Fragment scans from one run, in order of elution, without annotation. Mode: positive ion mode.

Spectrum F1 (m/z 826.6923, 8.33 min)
large, >25%: 815.6996 184.0732
medium, 5-25%: 778.6149 654.6159 436.3416
small, <5%: 816.7101 809.6364 808.7011 575.4942 391.2860

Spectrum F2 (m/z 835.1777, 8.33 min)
large, >25%: 835.1754
small, <5%: 832.5816 805.6443 795.5839 794.5565 778.6248 743.6529 652.6050 633.6405 632.6511 632.6243 615.6210 614.6215 519.3620 392.3849 184.0746

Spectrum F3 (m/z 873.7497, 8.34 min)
large, >25%: 873.7451 815.7012
medium, 5-25%: 786.6046 184.0734

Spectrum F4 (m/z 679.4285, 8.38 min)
large, >25%: 679.4323 623.3680 567.3090 511.2431
medium, 5-25%: 455.1833
small, <5%: 662.5576 644.5627 619.1810 581.5458 399.1144

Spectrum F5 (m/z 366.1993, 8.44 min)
large, >25%: 366.1991 279.0929 88.1129
medium, 5-25%: 324.2183 223.1097 201.0449
small, <5%: 348.9801 265.1210 139.0102 127.0851

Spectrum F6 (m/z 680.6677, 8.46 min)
large, >25%: 680.6678 663.4550 607.3879
medium, 5-25%: 551.3311 495.2695 383.3132 369.3542 59.0634
small, <5%: 670.6106 663.5500 662.6497 568.2980 519.4399 491.4086 463.3781 439.2106

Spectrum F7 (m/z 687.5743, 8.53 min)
large, >25%: 687.5734 369.3518
medium, 5-25%: 669.5640 319.2282
small, <5%: 573.4601 301.2171 259.2437 243.2122 189.1626 161.1324 147.1174

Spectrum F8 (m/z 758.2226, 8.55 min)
large, >25%: 758.2223
medium, 5-25%: 503.1082 429.0889 415.0368 355.0710 341.0181 281.0511
small, <5%: 741.1965 475.0022 369.1242 326.9655 295.1027 266.9981 221.0838 207.0306 184.0730 147.0652

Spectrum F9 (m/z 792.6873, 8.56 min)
large, >25%: 792.6805
medium, 5-25%: 88.1131
small, <5%: 775.6453 757.6099 603.5340 577.5108 519.4050 495.4044 493.3904 491.3738 369.3616 185.0753 184.0721

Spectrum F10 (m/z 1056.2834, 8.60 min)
large, >25%: 1056.2776
medium, 5-25%: 445.1201 429.0886 371.1017 355.0690
small, <5%: 519.1381 503.1079 415.0350 341.0187 297.0836 281.0499 266.9989 223.0629

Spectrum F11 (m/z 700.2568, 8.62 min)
large, >25%: 700.2545
medium, 5-25%: 683.2306 602.5197 371.1205 369.1244 297.1027 295.1051 281.0519 223.0800 222.0838 221.0840
small, <5%: 690.6355 683.2552 665.5802 580.5432 445.1386 431.0885 370.3568 370.1255 296.1236 296.0985 283.0598 283.0471 282.0527 209.0293 208.0369 207.0296 149.0612 148.0656 147.0620

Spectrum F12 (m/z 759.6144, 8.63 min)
large, >25%: 184.0730
medium, 5-25%: 658.6230 658.5996 504.1091 429.0886 415.0398 341.0204 282.0481 281.0543 185.0743 59.0630

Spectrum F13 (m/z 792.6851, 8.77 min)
large, >25%: 792.6816
medium, 5-25%: 88.1131
small, <5%: 603.5353 369.3472 310.3109 184.0755 114.0675 89.1157

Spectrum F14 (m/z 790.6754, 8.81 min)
large, >25%: 184.0729 88.1125
medium, 5-25%: 773.6809 672.6279 649.6422 648.6105 647.5583
small, <5%: 788.1104 772.5250

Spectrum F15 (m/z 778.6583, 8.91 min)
large, >25%: 778.6564 743.6214
medium, 5-25%: 761.6356 725.6069 473.3316 221.0481
small, <5%: 760.6496 731.5905 713.5764 672.6261 575.5065 551.5044 491.3404 489.3245 461.2934 425.3269 237.0435 193.0173

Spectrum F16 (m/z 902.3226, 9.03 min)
large, >25%: 902.3231 885.7190 867.7072 629.4767 605.4791 575.5037
medium, 5-25%: 771.6125 631.5039 611.4668 603.4597 587.4676 577.5120 515.3803 349.2433 293.2108 275.2030 88.1129
small, <5%: 884.6323 842.5972 577.5441 576.5046 367.2487 313.2706

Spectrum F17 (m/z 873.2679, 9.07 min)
large, >25%: 873.2703
medium, 5-25%: 184.0716
small, <5%: 813.4858 813.4415 786.5996 760.2294 59.0623

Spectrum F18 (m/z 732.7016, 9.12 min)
large, >25%: 732.6974
medium, 5-25%: 88.1131
small, <5%: 715.5956 715.5201 697.5876 547.3329 411.3689 383.3311 371.3593 370.3555 369.3506 184.0732 177.1122 133.0861

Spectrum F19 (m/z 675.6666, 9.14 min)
large, >25%: 640.6288
medium, 5-25%: 675.6676 360.3532
small, <5%: 658.6414

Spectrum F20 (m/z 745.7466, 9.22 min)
large, >25%: 745.7429 88.1133
small, <5%: 88.0762

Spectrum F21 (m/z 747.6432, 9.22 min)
large, >25%: 747.6342
medium, 5-25%: 687.6354 681.6350 88.1135 59.0632
small, <5%: 703.6105 687.6666 687.6080 681.5852 680.6254 679.6133 641.6223 640.6383 413.2612 383.3340 357.2018 328.2855 184.0706 103.1320 102.1270 89.1159 89.0770

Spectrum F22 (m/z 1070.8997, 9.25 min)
large, >25%: 1070.8998 680.6216 413.2667

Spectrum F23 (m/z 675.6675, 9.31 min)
large, >25%: 640.6302
medium, 5-25%: 675.6680 360.3529
small, <5%: 658.6403

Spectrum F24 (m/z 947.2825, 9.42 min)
large, >25%: 947.2873
small, <5%: 944.2576 887.5648 887.4765 862.5919 59.0619

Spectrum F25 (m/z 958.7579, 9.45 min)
large, >25%: 958.7466 647.5026
medium, 5-25%: 941.7209 649.5231 623.5060 613.4848 88.1123
small, <5%: 955.7803 923.7593 923.7219 821.4778 671.5006 661.4917 645.4758 639.5056 637.4829 605.5509 361.2754 339.2905

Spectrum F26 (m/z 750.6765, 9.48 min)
large, >25%: 750.6751 88.1128
small, <5%: 748.1840 732.7045 715.6639 715.5827 577.5129 549.4908 493.4270 491.4026 479.4015 477.3830 451.3727 221.0514

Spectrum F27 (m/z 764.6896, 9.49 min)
large, >25%: 579.5366 575.5045 547.4728 519.4396 493.4274 491.4091 467.4102 465.3947 102.1277
medium, 5-25%: 747.6574 603.5359 521.4464
small, <5%: 746.7258 413.2757 369.3514 263.2347 184.0722 88.1133

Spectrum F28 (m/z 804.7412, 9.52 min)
large, >25%: 414.2694 413.2663
medium, 5-25%: 745.4788 621.4869 577.5142 371.1011 355.0670 281.0482 184.0733
small, <5%: 744.6247 531.4012 430.0869 372.1067 356.0773 341.0151 301.1396 297.0827 282.0510 266.9940 223.0643

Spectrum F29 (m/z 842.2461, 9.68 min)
large, >25%: 842.2445 825.6937 571.4772 545.4570 371.1041 355.0676
medium, 5-25%: 824.5812 599.5225 599.5032 597.4949 576.5278 575.5019 574.4816 573.4934 567.4462 547.4680 521.4368 520.4413 496.4433 495.4376 446.1065 445.1252 445.1066 429.0908 373.1116 372.1042 356.0665 355.0837 341.0218 313.2730 281.0527 267.9966 266.9950 223.0643 207.0266 184.0724

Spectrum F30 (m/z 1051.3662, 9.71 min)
large, >25%: 1051.3534 947.7102
medium, 5-25%: 966.6880 695.4822 671.5147 88.1126

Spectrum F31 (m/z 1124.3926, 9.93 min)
large, >25%: 88.1130
medium, 5-25%: 1105.9900 1008.7017 974.7312 951.7408 950.7312 950.6995 924.7399 923.6779 900.7396 899.7053
small, <5%: 1008.6546 923.7079 198.1219

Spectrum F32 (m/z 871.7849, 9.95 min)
large, >25%: 854.7333 600.5085 599.5045 574.4916 573.4887
medium, 5-25%: 836.7218 598.4930 597.4895 576.5081 575.5050 572.4764
small, <5%: 868.9787 602.5238 571.4729 337.2747 263.2370 261.2224

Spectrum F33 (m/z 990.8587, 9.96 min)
large, >25%: 990.8486
medium, 5-25%: 88.1133
small, <5%: 909.5245

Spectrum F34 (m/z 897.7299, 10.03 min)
large, >25%: 880.7445 602.5207 600.5043 599.5014 598.4902
medium, 5-25%: 862.7344 601.5186 597.4874
small, <5%: 894.9100 879.7404 626.5202 624.5057 576.5054 575.5031 574.4895 550.4905 338.2771 337.2732 264.2402 263.2363 261.2216

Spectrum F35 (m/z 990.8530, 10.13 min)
large, >25%: 990.8430
medium, 5-25%: 88.1135
small, <5%: 987.6826 977.7531 973.7968 973.7747 973.6512 930.7014 905.7518 877.7331 100.1133

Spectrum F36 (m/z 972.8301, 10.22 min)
large, >25%: 955.7760 651.5339 649.5196 627.5355 625.5190
medium, 5-25%: 699.5342 673.5175 653.5486 623.5020 339.2898 313.2615
small, <5%: 969.6949 937.7637 671.5020 647.5054 629.5493 311.2377 293.2267 271.2424 269.2269 203.1795

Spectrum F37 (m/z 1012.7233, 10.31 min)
large, >25%: 1012.7177 954.7556 927.7406
medium, 5-25%: 930.7559 854.7247
small, <5%: 959.7122 952.7399 929.7472

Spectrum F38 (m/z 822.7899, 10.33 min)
large, >25%: 577.5193 551.5044 549.4877 523.4727
medium, 5-25%: 521.4577
small, <5%: 805.7268 605.5524 239.2369

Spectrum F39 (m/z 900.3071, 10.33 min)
large, >25%: 882.7621 626.5221 578.5225 577.5189
medium, 5-25%: 883.7646 627.5276 625.5184 603.5350 601.5179 600.5062 599.5030 579.5259 576.5054 339.2898 313.2739 287.2361
small, <5%: 900.3155 864.7536 602.5269 575.5004 552.5041 551.4997 340.2935 314.2775 288.2397 270.2282 269.2268 203.1783

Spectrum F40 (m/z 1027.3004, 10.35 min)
large, >25%: 1027.2925
medium, 5-25%: 945.7235 854.7372 681.5826 679.5648 577.4971 445.1277 445.1064 371.1047 371.0934 355.0761 355.0574 281.0556 207.0344
small, <5%: 727.5645 341.0238 341.0050 267.0008 223.0697

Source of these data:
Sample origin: Rattus norvegicus
Method: RP LC-QTOF
Material: plasma
Data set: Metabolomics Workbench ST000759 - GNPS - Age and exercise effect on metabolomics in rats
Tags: Metabolomics Workbench, ST000759, MS analysis
MassIVE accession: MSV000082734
